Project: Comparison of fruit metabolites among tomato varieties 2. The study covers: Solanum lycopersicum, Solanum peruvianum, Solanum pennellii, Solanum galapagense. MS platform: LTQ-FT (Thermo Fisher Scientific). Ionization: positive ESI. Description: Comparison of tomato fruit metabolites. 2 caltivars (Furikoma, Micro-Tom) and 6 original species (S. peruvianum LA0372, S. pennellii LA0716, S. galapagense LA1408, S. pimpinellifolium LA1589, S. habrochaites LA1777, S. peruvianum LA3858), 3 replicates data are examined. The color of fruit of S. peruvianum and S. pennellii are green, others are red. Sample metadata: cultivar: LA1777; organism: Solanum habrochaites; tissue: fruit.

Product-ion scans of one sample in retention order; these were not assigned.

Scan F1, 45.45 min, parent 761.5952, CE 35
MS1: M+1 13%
  (351.344;14)
  (407.481;45)
  (465.976;20)
  (496.298;100)
  (497.455;18)
  (499.334;16)
  (504.160;49)
  (505.525;31)
  (576.359;70)
  (578.562;39)
  (589.344;16)
  (688.163;31)
  (741.426;17)
  (743.394;18)

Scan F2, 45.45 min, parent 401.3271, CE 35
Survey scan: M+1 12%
  (151.155;32)
  (241.120;65)
  (262.273;85)
  (294.130;34)
  (307.248;34)
  (321.301;77)
  (322.293;100)
  (323.361;81)
  (333.057;38)
  (372.166;43)
  (380.145;29)
  (384.122;51)
  (385.333;39)
  (391.877;79)

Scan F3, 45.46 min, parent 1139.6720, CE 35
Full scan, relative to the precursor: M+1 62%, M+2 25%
  (1010.497;5)
  (1053.560;3)
  (1081.528;100)
  (1082.521;4)
  (1111.537;2)
  (1121.576;41)

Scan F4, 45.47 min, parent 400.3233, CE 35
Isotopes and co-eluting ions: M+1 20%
  (242.303;3)
  (317.848;3)
  (321.194;100)
  (322.195;9)
  (338.316;4)
  (350.052;2)
  (355.145;2)
  (369.342;4)
  (379.243;2)
  (382.210;4)

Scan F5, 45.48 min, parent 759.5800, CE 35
  (430.166;6)
  (465.320;14)
  (466.353;15)
  (478.420;38)
  (479.580;12)
  (496.401;68)
  (497.483;16)
  (502.432;100)
  (503.431;39)
  (521.398;14)
  (535.388;12)
  (576.588;22)
  (617.552;18)
  (740.743;6)

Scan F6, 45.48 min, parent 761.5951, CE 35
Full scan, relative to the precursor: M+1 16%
  (399.327;18)
  (456.162;31)
  (466.282;21)
  (477.289;45)
  (479.329;67)
  (496.272;92)
  (497.515;54)
  (504.552;45)
  (505.549;100)
  (589.369;48)
  (634.854;29)
  (663.756;21)
  (673.659;18)
  (743.644;41)

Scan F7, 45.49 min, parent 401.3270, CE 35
  (133.061;51)
  (151.140;30)
  (174.099;22)
  (212.231;18)
  (240.080;77)
  (252.054;28)
  (321.280;26)
  (323.369;100)
  (325.121;33)
  (341.318;34)
  (368.369;20)
  (371.283;47)
  (372.183;31)
  (383.302;48)

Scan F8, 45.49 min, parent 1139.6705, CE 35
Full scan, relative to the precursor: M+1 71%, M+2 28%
  (1010.464;5)
  (1053.605;3)
  (1081.509;100)
  (1082.636;4)
  (1111.593;3)
  (1121.586;40)

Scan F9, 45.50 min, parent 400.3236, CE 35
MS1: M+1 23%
  (220.958;2)
  (295.336;5)
  (319.085;4)
  (321.214;100)
  (335.843;3)
  (337.266;3)
  (362.213;5)
  (364.269;2)
  (382.425;8)
  (388.465;6)
  (389.368;3)
  (391.860;3)

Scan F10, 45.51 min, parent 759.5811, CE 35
  (369.275;7)
  (406.482;9)
  (465.241;28)
  (478.337;48)
  (479.169;28)
  (496.325;66)
  (497.348;47)
  (502.478;100)
  (503.298;32)
  (504.431;7)
  (535.294;46)
  (536.027;8)
  (576.413;17)
  (593.467;10)

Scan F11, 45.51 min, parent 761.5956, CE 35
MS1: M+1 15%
  (317.131;32)
  (417.735;48)
  (467.115;43)
  (481.660;40)
  (496.374;25)
  (497.267;91)
  (498.501;74)
  (502.777;36)
  (505.379;88)
  (543.418;22)
  (576.402;33)
  (577.455;100)
  (663.346;68)
  (743.444;44)

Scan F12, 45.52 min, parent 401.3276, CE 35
  (132.985;25)
  (151.120;66)
  (228.275;40)
  (241.307;34)
  (258.031;42)
  (289.229;59)
  (307.880;55)
  (321.220;100)
  (324.293;22)
  (343.409;29)
  (383.406;80)
  (386.052;33)
  (392.070;61)
  (392.871;84)

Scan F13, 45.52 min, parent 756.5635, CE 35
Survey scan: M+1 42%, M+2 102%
  (259.166;18)
  (419.371;26)
  (420.435;18)
  (476.421;33)
  (496.359;100)
  (500.052;21)
  (500.724;24)
  (503.262;24)
  (544.689;17)
  (573.406;35)
  (585.925;17)
  (729.440;40)
  (738.176;20)
  (741.244;41)

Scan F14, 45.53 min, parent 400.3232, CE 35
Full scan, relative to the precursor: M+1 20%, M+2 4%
  (295.304;7)
  (315.376;3)
  (319.223;5)
  (321.160;100)
  (322.360;21)
  (325.085;5)
  (338.675;12)
  (360.108;2)
  (361.906;2)
  (381.976;4)
  (385.164;6)

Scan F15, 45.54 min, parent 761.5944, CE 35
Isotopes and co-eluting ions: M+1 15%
  (423.414;85)
  (479.191;100)
  (497.256;92)
  (499.294;34)
  (504.667;40)
  (505.360;39)
  (522.457;45)
  (535.134;66)
  (537.545;41)
  (578.581;52)
  (591.348;45)
  (642.718;29)
  (743.384;57)
  (744.293;61)

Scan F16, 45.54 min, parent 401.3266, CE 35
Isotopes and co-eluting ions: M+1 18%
  (150.994;60)
  (174.211;24)
  (179.223;24)
  (227.853;45)
  (322.172;38)
  (323.270;55)
  (342.977;30)
  (373.398;19)
  (375.223;23)
  (383.473;100)
  (384.930;45)
  (391.704;48)
  (392.846;21)
  (393.699;20)

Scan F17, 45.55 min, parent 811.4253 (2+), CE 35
  (666.567;13)
  (679.808;10)
  (680.485;59)
  (723.198;12)
  (728.701;7)
  (736.773;100)
  (737.481;35)
  (788.523;25)
  (793.857;7)
  (1066.502;8)
  (1164.565;8)
  (1165.508;17)
  (1166.530;7)
  (1222.560;9)

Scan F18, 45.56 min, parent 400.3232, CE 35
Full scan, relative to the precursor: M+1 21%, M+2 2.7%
  (240.113;32)
  (295.294;95)
  (319.303;68)
  (320.786;100)
  (322.368;99)
  (336.808;39)
  (337.867;34)
  (368.350;38)
  (369.356;23)
  (373.657;19)
  (382.300;18)
  (383.422;56)
  (385.290;34)
  (392.158;31)

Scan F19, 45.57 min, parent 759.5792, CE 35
  (280.982;4)
  (420.357;4)
  (465.134;28)
  (478.499;100)
  (479.350;15)
  (496.413;26)
  (497.276;54)
  (502.549;54)
  (503.186;12)
  (520.184;5)
  (535.421;30)
  (564.155;4)
  (574.478;5)
  (716.633;8)

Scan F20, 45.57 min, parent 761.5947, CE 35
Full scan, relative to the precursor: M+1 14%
  (423.275;33)
  (465.443;39)
  (478.351;55)
  (479.521;78)
  (487.218;33)
  (496.372;93)
  (497.471;50)
  (504.364;31)
  (505.106;100)
  (616.347;40)
  (635.714;31)
  (675.363;23)
  (700.971;25)
  (741.611;25)

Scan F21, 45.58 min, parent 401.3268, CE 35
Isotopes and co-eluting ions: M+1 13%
  (151.078;22)
  (240.177;76)
  (267.315;19)
  (274.885;22)
  (316.671;25)
  (322.203;66)
  (323.378;56)
  (330.344;22)
  (340.344;18)
  (343.070;27)
  (364.228;15)
  (383.185;100)
  (387.287;16)
  (391.930;18)

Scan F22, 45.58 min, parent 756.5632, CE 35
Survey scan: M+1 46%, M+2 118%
  (318.900;15)
  (327.407;36)
  (496.490;18)
  (499.841;67)
  (500.473;100)
  (573.272;58)
  (590.086;96)
  (634.304;41)
  (656.711;15)
  (658.511;20)
  (711.371;24)
  (728.263;27)
  (738.407;32)
  (740.017;34)

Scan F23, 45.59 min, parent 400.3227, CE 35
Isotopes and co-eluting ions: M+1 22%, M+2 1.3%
  (240.112;4)
  (248.221;3)
  (281.155;9)
  (319.336;4)
  (321.303;100)
  (322.221;18)
  (338.841;5)
  (340.167;4)
  (361.991;4)
  (368.324;6)
  (382.314;7)
  (385.044;8)
  (385.686;7)
  (391.464;3)

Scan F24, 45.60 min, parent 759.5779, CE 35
  (325.239;9)
  (443.485;7)
  (462.336;7)
  (465.177;11)
  (478.499;51)
  (496.447;100)
  (497.496;9)
  (502.375;71)
  (503.361;33)
  (535.122;29)
  (576.739;19)
  (585.459;10)
  (597.425;8)
  (695.489;3)

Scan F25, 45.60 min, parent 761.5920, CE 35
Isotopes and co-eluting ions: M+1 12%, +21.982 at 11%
  (321.062;15)
  (423.108;21)
  (445.516;24)
  (478.432;50)
  (479.523;16)
  (480.484;22)
  (487.226;18)
  (492.046;16)
  (496.402;34)
  (497.316;57)
  (504.770;39)
  (505.512;100)
  (541.232;21)
  (578.527;18)

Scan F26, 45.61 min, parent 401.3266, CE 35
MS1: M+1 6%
  (185.050;12)
  (240.182;57)
  (241.007;12)
  (262.239;14)
  (295.327;21)
  (312.977;23)
  (321.373;31)
  (322.331;45)
  (323.347;100)
  (355.196;25)
  (370.133;11)
  (373.391;13)
  (384.204;25)
  (385.209;27)

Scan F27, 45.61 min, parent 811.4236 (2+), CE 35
  (666.222;12)
  (679.905;11)
  (680.546;52)
  (722.792;11)
  (723.472;6)
  (728.043;7)
  (736.770;100)
  (737.460;32)
  (788.493;22)
  (793.597;9)
  (1066.474;7)
  (1164.644;9)
  (1165.554;16)
  (1222.566;7)

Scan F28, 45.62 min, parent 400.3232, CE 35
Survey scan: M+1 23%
  (135.051;3)
  (209.014;3)
  (251.210;3)
  (256.272;3)
  (315.151;5)
  (320.094;12)
  (321.327;100)
  (322.286;8)
  (329.255;3)
  (338.259;4)
  (339.723;4)
  (362.021;6)
  (382.895;9)
  (385.104;4)

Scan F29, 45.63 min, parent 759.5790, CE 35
  (341.237;28)
  (455.338;17)
  (471.364;38)
  (478.568;45)
  (479.486;80)
  (496.236;100)
  (497.345;83)
  (502.695;76)
  (503.535;70)
  (535.519;39)
  (559.063;20)
  (571.289;62)
  (587.395;20)
  (737.498;49)

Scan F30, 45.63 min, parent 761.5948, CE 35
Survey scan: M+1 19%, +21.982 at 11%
  (280.900;10)
  (445.308;11)
  (478.120;17)
  (496.482;100)
  (497.319;35)
  (498.336;33)
  (504.797;97)
  (505.541;90)
  (513.682;21)
  (615.628;13)
  (633.409;12)
  (647.511;20)
  (696.397;12)
  (701.116;41)

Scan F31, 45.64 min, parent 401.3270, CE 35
  (150.978;25)
  (195.189;15)
  (210.100;27)
  (239.201;24)
  (240.216;19)
  (316.239;15)
  (323.319;100)
  (355.964;26)
  (365.037;15)
  (372.112;26)
  (382.952;42)
  (384.258;21)
  (387.751;64)
  (391.690;31)

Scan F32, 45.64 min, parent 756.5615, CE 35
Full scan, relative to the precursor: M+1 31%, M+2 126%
  (240.304;41)
  (337.175;60)
  (395.858;100)
  (469.213;25)
  (496.490;79)
  (499.593;28)
  (500.400;35)
  (502.334;41)
  (510.195;36)
  (527.717;36)
  (601.426;53)
  (713.011;38)
  (721.056;58)
  (738.088;25)

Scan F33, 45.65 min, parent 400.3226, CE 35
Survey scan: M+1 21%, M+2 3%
  (258.803;2)
  (266.145;2)
  (319.356;6)
  (321.226;100)
  (322.339;14)
  (323.376;2)
  (338.964;2)
  (368.216;4)
  (382.113;4)

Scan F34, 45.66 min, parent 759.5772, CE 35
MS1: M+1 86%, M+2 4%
  (419.270;6)
  (420.734;11)
  (442.706;14)
  (478.676;41)
  (479.559;5)
  (496.333;69)
  (497.372;35)
  (502.368;100)
  (503.490;55)
  (520.996;21)
  (576.279;20)
  (618.275;13)
  (656.492;8)
  (741.492;10)

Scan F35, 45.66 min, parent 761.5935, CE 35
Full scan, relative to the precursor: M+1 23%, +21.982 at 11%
  (427.433;35)
  (453.060;22)
  (477.365;21)
  (478.715;35)
  (479.513;31)
  (480.584;25)
  (498.312;23)
  (503.985;31)
  (505.349;100)
  (522.419;50)
  (553.656;80)
  (575.059;25)
  (576.518;59)
  (578.577;56)

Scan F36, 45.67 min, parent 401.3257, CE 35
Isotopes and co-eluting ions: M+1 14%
  (133.063;40)
  (150.972;22)
  (249.183;24)
  (251.046;21)
  (264.882;26)
  (317.286;22)
  (329.183;24)
  (335.251;29)
  (340.860;42)
  (358.222;31)
  (372.027;31)
  (383.189;100)
  (386.292;36)
  (391.801;91)

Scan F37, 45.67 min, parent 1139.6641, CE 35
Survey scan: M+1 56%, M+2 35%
  (1010.531;4)
  (1053.528;3)
  (1081.564;100)
  (1082.553;4)
  (1111.517;3)
  (1121.555;39)

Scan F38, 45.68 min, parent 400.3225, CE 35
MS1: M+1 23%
  (192.233;2)
  (217.042;2)
  (277.291;7)
  (279.106;2)
  (306.201;3)
  (316.852;6)
  (320.265;17)
  (321.277;100)
  (322.218;13)
  (329.718;4)
  (331.184;3)
  (346.392;3)
  (368.382;2)
  (392.140;3)

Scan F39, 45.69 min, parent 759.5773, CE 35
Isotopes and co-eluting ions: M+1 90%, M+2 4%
  (394.087;11)
  (423.372;9)
  (478.345;95)
  (479.195;100)
  (496.484;45)
  (497.204;34)
  (502.362;19)
  (503.300;57)
  (574.620;7)
  (576.664;5)
  (578.816;14)
  (661.492;19)

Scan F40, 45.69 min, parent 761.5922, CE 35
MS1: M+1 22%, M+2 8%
  (245.220;48)
  (479.282;23)
  (480.500;27)
  (496.451;46)
  (497.377;96)
  (504.440;100)
  (505.419;71)
  (521.708;22)
  (522.311;22)
  (575.524;53)
  (576.799;23)
  (641.796;33)
  (702.961;28)
  (709.509;88)

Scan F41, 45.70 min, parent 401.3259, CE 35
  (208.262;60)
  (228.115;45)
  (240.273;55)
  (281.771;63)
  (305.250;25)
  (321.333;65)
  (323.270;100)
  (338.381;50)
  (355.133;41)
  (359.138;34)
  (370.395;80)
  (372.311;46)
  (379.359;51)
  (392.263;32)

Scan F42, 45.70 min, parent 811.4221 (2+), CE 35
  (666.512;11)
  (680.235;36)
  (680.990;12)
  (722.973;13)
  (736.916;100)
  (737.995;3)
  (788.472;16)
  (793.641;6)
  (802.306;4)
  (1066.477;6)
  (1164.707;9)
  (1165.608;12)
  (1166.484;5)
  (1222.560;6)

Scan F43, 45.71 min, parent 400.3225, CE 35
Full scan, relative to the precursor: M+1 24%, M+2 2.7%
  (223.900;4)
  (299.133;8)
  (301.197;4)
  (315.813;3)
  (319.315;4)
  (321.243;100)
  (322.297;31)
  (385.032;5)

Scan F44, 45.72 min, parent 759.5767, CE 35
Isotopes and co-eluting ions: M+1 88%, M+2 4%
  (281.329;13)
  (297.032;6)
  (375.108;10)
  (422.315;19)
  (430.119;5)
  (478.496;96)
  (479.347;17)
  (496.254;93)
  (497.304;40)
  (502.170;100)
  (503.276;53)
  (520.585;25)
  (609.331;26)
  (737.020;16)

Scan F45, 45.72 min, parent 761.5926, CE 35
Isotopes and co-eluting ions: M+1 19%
  (325.033;32)
  (469.318;31)
  (479.392;31)
  (486.554;39)
  (496.319;37)
  (497.268;29)
  (503.241;25)
  (504.169;100)
  (505.419;73)
  (547.587;32)
  (553.596;89)
  (603.430;23)
  (650.731;41)
  (738.964;24)

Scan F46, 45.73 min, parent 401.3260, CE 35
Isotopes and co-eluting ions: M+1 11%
  (202.966;9)
  (228.141;23)
  (238.261;14)
  (240.250;26)
  (257.156;12)
  (312.316;9)
  (320.903;53)
  (323.316;32)
  (330.170;22)
  (365.371;17)
  (373.345;35)
  (383.364;100)
  (392.209;11)
  (393.157;9)

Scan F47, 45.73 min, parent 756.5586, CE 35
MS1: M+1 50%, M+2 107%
  (337.245;9)
  (478.533;92)
  (496.298;83)
  (500.554;20)
  (502.433;47)
  (504.510;13)
  (516.604;26)
  (573.360;11)
  (615.206;69)
  (711.578;10)
  (714.315;100)
  (735.303;97)
  (738.591;43)
  (740.310;21)

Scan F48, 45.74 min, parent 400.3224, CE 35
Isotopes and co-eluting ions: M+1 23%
  (289.333;7)
  (296.197;3)
  (302.370;4)
  (320.135;13)
  (321.171;100)
  (322.235;19)
  (327.339;4)
  (338.271;5)
  (354.369;5)
  (368.157;6)
  (385.047;7)
  (391.680;5)

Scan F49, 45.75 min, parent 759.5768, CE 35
  (425.278;43)
  (443.678;52)
  (447.339;15)
  (466.141;11)
  (496.451;100)
  (497.399;77)
  (502.279;81)
  (503.400;90)
  (520.459;12)
  (521.087;26)
  (576.115;22)
  (631.179;28)
  (661.468;19)
  (716.163;15)

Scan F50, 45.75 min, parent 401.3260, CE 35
  (150.988;43)
  (211.237;22)
  (240.244;62)
  (283.703;30)
  (305.300;24)
  (312.298;44)
  (321.351;32)
  (324.305;29)
  (371.264;31)
  (383.259;100)
  (385.187;56)
  (386.046;35)
  (391.825;27)
  (392.825;64)

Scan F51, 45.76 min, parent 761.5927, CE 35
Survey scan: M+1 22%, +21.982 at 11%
  (362.151;49)
  (419.295;33)
  (478.251;34)
  (482.798;24)
  (496.294;24)
  (497.322;68)
  (498.401;24)
  (504.359;100)
  (505.568;53)
  (537.622;52)
  (575.555;34)
  (576.758;26)
  (649.827;36)
  (744.270;40)

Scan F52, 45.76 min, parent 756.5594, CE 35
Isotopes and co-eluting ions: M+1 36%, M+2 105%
  (251.171;15)
  (286.174;11)
  (380.428;15)
  (387.455;19)
  (418.460;18)
  (496.365;100)
  (500.471;15)
  (501.463;21)
  (507.382;15)
  (520.268;20)
  (608.325;23)
  (618.365;16)
  (691.504;26)
  (713.240;15)

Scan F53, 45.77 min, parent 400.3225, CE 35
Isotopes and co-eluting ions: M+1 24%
  (321.238;100)
  (322.277;16)
  (324.332;2)
  (338.882;3)
  (351.386;3)
  (356.987;2)
  (382.270;4)
  (384.195;2)

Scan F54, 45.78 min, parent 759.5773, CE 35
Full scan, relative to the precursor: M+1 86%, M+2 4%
  (240.049;27)
  (422.700;32)
  (478.410;56)
  (496.438;77)
  (497.336;100)
  (502.461;76)
  (503.472;79)
  (520.369;15)
  (587.626;56)
  (609.402;22)
  (618.811;31)
  (739.773;26)

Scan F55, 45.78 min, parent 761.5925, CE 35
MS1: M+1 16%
  (267.960;15)
  (389.072;10)
  (395.802;16)
  (409.275;10)
  (474.714;18)
  (496.401;65)
  (504.503;100)
  (505.422;10)
  (535.302;30)
  (547.539;9)
  (550.363;28)
  (576.899;67)
  (602.739;17)
  (743.459;40)

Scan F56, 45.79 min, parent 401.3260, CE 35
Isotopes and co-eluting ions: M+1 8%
  (151.028;100)
  (228.108;42)
  (240.306;43)
  (307.146;61)
  (315.913;49)
  (321.318;48)
  (322.367;56)
  (346.779;75)
  (355.154;48)
  (364.654;99)
  (373.404;82)
  (383.359;52)
  (385.701;63)
  (393.232;40)

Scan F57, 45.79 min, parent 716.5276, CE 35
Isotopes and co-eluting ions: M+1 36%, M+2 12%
  (575.430;100)

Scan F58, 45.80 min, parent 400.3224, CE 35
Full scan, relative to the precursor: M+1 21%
  (228.015;9)
  (319.076;13)
  (320.690;36)
  (321.394;100)
  (322.339;16)
  (325.243;10)
  (357.441;4)
  (362.186;8)
  (378.930;3)
  (379.847;10)
  (381.205;9)
  (382.329;4)
  (383.021;5)
  (389.100;4)

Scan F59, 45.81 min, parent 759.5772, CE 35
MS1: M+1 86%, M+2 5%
  (420.360;4)
  (451.409;8)
  (478.392;70)
  (479.374;25)
  (496.538;46)
  (497.383;29)
  (501.144;6)
  (502.266;100)
  (503.443;75)
  (520.403;36)
  (521.527;3)
  (547.291;7)
  (575.805;3)
  (742.798;22)

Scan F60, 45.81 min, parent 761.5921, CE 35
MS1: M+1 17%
  (398.106;15)
  (467.051;12)
  (479.072;43)
  (480.322;20)
  (497.303;22)
  (498.361;13)
  (504.120;100)
  (505.490;30)
  (562.455;12)
  (578.543;34)
  (695.563;19)
  (701.650;15)
  (724.625;11)
  (745.462;14)

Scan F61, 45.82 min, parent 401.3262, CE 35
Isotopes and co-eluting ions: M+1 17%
  (123.046;69)
  (174.072;36)
  (240.196;38)
  (248.300;56)
  (306.928;72)
  (323.260;100)
  (344.899;42)
  (351.291;54)
  (358.109;40)
  (369.216;54)
  (370.406;51)
  (380.025;42)
  (383.409;95)
  (386.836;64)

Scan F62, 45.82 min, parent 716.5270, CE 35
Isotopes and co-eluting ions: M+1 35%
  (575.526;100)

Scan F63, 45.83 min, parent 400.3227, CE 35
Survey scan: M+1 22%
  (222.014;3)
  (319.239;10)
  (321.306;100)
  (322.393;9)
  (335.006;4)
  (339.196;4)

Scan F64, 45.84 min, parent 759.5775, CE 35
  (422.315;6)
  (478.481;33)
  (479.254;43)
  (483.263;3)
  (496.315;72)
  (497.392;4)
  (502.476;100)
  (503.387;18)
  (520.502;26)
  (521.303;10)
  (574.256;3)
  (575.605;19)
  (576.736;19)
  (740.849;5)

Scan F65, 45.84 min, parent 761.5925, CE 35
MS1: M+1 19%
  (341.266;18)
  (478.415;47)
  (479.111;19)
  (497.001;72)
  (504.396;41)
  (505.425;100)
  (578.323;13)
  (588.001;29)
  (631.578;9)
  (687.689;12)
  (694.459;26)
  (712.413;13)
  (738.201;30)
  (743.448;68)

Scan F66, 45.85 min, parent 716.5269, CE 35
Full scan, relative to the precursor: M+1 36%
  (575.441;100)

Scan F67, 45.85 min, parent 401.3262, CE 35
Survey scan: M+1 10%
  (151.106;91)
  (187.178;23)
  (228.095;29)
  (231.046;29)
  (240.299;49)
  (258.774;19)
  (269.786;37)
  (281.236;93)
  (313.371;33)
  (322.391;100)
  (323.353;73)
  (351.310;41)
  (380.882;53)
  (383.236;34)

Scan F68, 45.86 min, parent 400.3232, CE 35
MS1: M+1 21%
  (223.112;2)
  (319.365;7)
  (321.290;100)
  (322.354;8)
  (338.736;4)
  (347.397;2)
  (383.454;7)

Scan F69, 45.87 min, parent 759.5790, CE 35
  (249.082;16)
  (478.407;39)
  (479.270;31)
  (496.427;91)
  (497.237;12)
  (502.351;100)
  (503.668;20)
  (575.478;18)
  (576.640;8)
  (587.458;13)
  (616.397;10)
  (618.261;8)
  (698.125;11)
  (745.742;30)

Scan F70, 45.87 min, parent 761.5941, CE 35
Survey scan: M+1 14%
  (447.105;11)
  (451.311;11)
  (478.447;61)
  (479.516;15)
  (496.490;77)
  (497.438;45)
  (504.488;49)
  (505.437;100)
  (532.964;13)
  (578.391;25)
  (629.621;10)
  (630.917;11)
  (663.647;12)
  (743.524;44)

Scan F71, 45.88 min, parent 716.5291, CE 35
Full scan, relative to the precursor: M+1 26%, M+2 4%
  (575.453;100)

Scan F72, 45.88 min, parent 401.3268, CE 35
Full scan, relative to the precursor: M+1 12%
  (240.225;34)
  (269.155;17)
  (273.156;45)
  (275.114;19)
  (283.235;43)
  (290.785;39)
  (321.187;100)
  (322.339;86)
  (340.706;28)
  (343.258;17)
  (345.217;29)
  (364.954;18)
  (367.847;35)
  (371.247;21)

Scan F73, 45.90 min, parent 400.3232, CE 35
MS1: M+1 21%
  (285.839;4)
  (319.907;13)
  (321.243;100)
  (322.138;12)
  (338.363;7)
  (368.152;7)
  (382.231;5)
  (385.009;3)

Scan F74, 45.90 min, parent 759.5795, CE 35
  (235.252;48)
  (399.041;52)
  (443.320;16)
  (478.423;38)
  (496.202;30)
  (497.030;43)
  (497.779;7)
  (502.144;100)
  (503.411;75)
  (520.392;20)
  (521.342;30)
  (574.469;9)
  (713.085;9)
  (740.790;12)

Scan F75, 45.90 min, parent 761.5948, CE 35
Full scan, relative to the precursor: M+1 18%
  (478.328;18)
  (478.975;12)
  (480.558;13)
  (496.169;55)
  (497.321;89)
  (499.598;13)
  (502.543;14)
  (504.518;34)
  (505.432;100)
  (553.586;20)
  (576.506;44)
  (578.457;25)
  (579.998;17)
  (743.262;14)

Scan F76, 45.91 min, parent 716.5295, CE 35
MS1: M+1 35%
  (575.457;100)

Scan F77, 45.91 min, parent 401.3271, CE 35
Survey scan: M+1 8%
  (151.165;63)
  (188.043;19)
  (217.174;22)
  (274.933;24)
  (303.057;30)
  (317.307;55)
  (321.117;31)
  (322.265;85)
  (323.202;61)
  (345.897;38)
  (355.241;44)
  (383.293;100)
  (384.447;30)
  (392.028;68)

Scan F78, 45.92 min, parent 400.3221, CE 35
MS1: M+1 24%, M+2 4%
  (130.042;3)
  (229.124;2)
  (302.322;4)
  (307.097;4)
  (319.252;7)
  (321.204;100)
  (322.380;22)
  (329.254;4)
  (349.957;3)
  (368.256;3)
  (369.064;3)
  (383.360;2)
  (384.877;3)
  (390.896;6)

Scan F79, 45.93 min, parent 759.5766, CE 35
  (443.452;34)
  (478.303;53)
  (479.131;60)
  (479.800;29)
  (496.562;100)
  (497.364;62)
  (502.391;61)
  (503.329;90)
  (521.409;21)
  (541.752;12)
  (575.780;15)
  (587.751;29)
  (723.068;18)
  (741.219;28)

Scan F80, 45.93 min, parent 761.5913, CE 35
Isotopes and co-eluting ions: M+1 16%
  (298.003;15)
  (403.454;16)
  (454.678;16)
  (478.289;33)
  (496.351;23)
  (497.419;46)
  (504.171;28)
  (505.288;100)
  (506.069;16)
  (522.991;12)
  (578.342;13)
  (697.003;19)
  (716.676;19)
  (743.610;17)

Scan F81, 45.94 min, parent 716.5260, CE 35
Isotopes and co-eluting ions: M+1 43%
  (575.397;100)

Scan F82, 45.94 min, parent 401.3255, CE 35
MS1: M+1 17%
  (146.187;29)
  (151.066;65)
  (228.209;61)
  (240.214;42)
  (281.008;30)
  (321.393;30)
  (322.303;48)
  (323.271;66)
  (325.681;29)
  (349.835;30)
  (351.142;87)
  (369.705;38)
  (383.361;100)
  (384.664;40)

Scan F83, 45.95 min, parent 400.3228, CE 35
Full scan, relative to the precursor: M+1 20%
  (258.281;3)
  (320.231;11)
  (321.339;100)
  (322.291;11)
  (382.198;5)

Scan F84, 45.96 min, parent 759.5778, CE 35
  (324.999;11)
  (419.057;25)
  (443.459;11)
  (478.523;39)
  (479.218;12)
  (496.303;100)
  (497.491;23)
  (502.531;63)
  (503.198;95)
  (575.556;16)
  (583.970;10)
  (618.100;45)
  (680.784;14)
  (743.196;17)

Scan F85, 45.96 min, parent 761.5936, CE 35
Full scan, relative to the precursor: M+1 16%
  (420.448;24)
  (445.283;21)
  (478.898;75)
  (496.238;44)
  (497.353;28)
  (504.063;17)
  (505.580;100)
  (520.452;27)
  (548.549;14)
  (578.592;62)
  (589.366;24)
  (604.637;12)
  (742.626;24)
  (747.426;20)

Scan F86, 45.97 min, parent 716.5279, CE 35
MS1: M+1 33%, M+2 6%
  (575.455;100)

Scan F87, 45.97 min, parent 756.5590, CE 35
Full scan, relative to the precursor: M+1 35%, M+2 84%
  (308.687;59)
  (441.220;48)
  (478.688;25)
  (479.852;43)
  (496.330;42)
  (500.296;100)
  (553.393;43)
  (573.371;35)
  (607.004;85)
  (616.470;50)
  (649.647;34)
  (658.646;45)
  (711.671;55)
  (738.447;35)

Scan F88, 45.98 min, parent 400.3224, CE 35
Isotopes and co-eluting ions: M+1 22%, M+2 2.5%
  (295.366;4)
  (319.308;6)
  (320.382;10)
  (321.340;100)
  (322.356;19)
  (338.059;3)
  (339.009;4)
  (339.869;3)
  (341.925;2)
  (368.387;2)
  (382.420;3)
  (390.865;3)

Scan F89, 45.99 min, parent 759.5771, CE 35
  (478.330;30)
  (479.457;31)
  (496.558;100)
  (497.332;58)
  (502.342;97)
  (503.364;71)
  (504.202;15)
  (521.170;34)
  (523.052;29)
  (576.340;17)
  (576.941;15)
  (653.249;24)
  (671.591;15)
  (739.770;24)

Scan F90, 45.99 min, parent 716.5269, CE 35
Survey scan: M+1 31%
  (575.424;100)

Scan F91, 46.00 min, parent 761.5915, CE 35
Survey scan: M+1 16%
  (446.239;7)
  (478.224;17)
  (479.383;10)
  (496.564;27)
  (497.455;56)
  (504.216;100)
  (505.416;47)
  (562.004;11)
  (576.111;19)
  (578.446;8)
  (620.456;21)
  (679.941;14)
  (715.861;10)
  (729.096;8)
